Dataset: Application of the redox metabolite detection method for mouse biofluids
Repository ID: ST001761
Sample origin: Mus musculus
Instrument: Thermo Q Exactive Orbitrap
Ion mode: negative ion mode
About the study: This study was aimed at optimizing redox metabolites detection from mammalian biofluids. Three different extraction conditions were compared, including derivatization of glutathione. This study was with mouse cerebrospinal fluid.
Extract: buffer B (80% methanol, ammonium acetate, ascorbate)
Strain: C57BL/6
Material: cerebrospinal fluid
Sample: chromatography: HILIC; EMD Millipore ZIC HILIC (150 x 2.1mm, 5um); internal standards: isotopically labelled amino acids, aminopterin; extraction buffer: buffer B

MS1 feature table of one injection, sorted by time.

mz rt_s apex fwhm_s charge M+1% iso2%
195.907 1085 1.9e4 17 - - -
143.036 1085 1.9e4 12 - - -
134.047 1086 3.1e4 9 - - -
251.948 1086 2.4e4 50 - - -
198.991 1086 2.3e4 21 - - -
183.103 1086 2.1e4 39 - - -
111.020 1088 2.7e4 103 - - -
145.088 1088 1.9e4 17 - - -
194.906 1089 8.6e4 112 - - -
96.978 1089 7.1e4 6 - - -
416.948 1091 3.6e4 3 - - -
224.083 1091 2.8e4 15 - - -
112.041 1091 2.3e4 72 - - -
187.062 1091 2.0e4 59 - - -
112.999 1092 2.3e4 68 - - -
172.971 1094 1.6e5 175 - - -
170.028 1094 4.3e4 94 - - -
93.019 1094 2.4e4 12 - - -
199.134 1094 2.0e4 66 - - -
111.028 1094 1.8e4 21 - - -
93.035 1095 1.3e5 119 - - -
166.055 1095 7.4e4 72 - - -
150.002 1095 2.6e4 30 - - -
194.940 1095 2.5e4 39 - - -
154.973 1095 2.3e4 86 - - -
257.982 1097 1.4e5 3 - - -
416.948 1097 1.2e5 3 - - -
364.992 1097 2.7e4 3 - - -
138.942 1097 1.9e4 9 - - -
152.984 1098 2.0e4 26 - - -
151.077 1100 2.1e4 47 - - -
96.978 1101 5.1e4 9 - - -
306.986 1103 1.0e5 5 - - -
416.948 1103 8.0e4 4 - - -
118.009 1103 3.3e4 83 - - -
134.048 1103 3.2e4 15 - - -
221.183 1103 2.0e4 17 - - -
125.025 1104 2.2e4 53 - - -
151.052 1106 2.0e4 30 - - -
92.026 1106 1.9e4 33 - - -
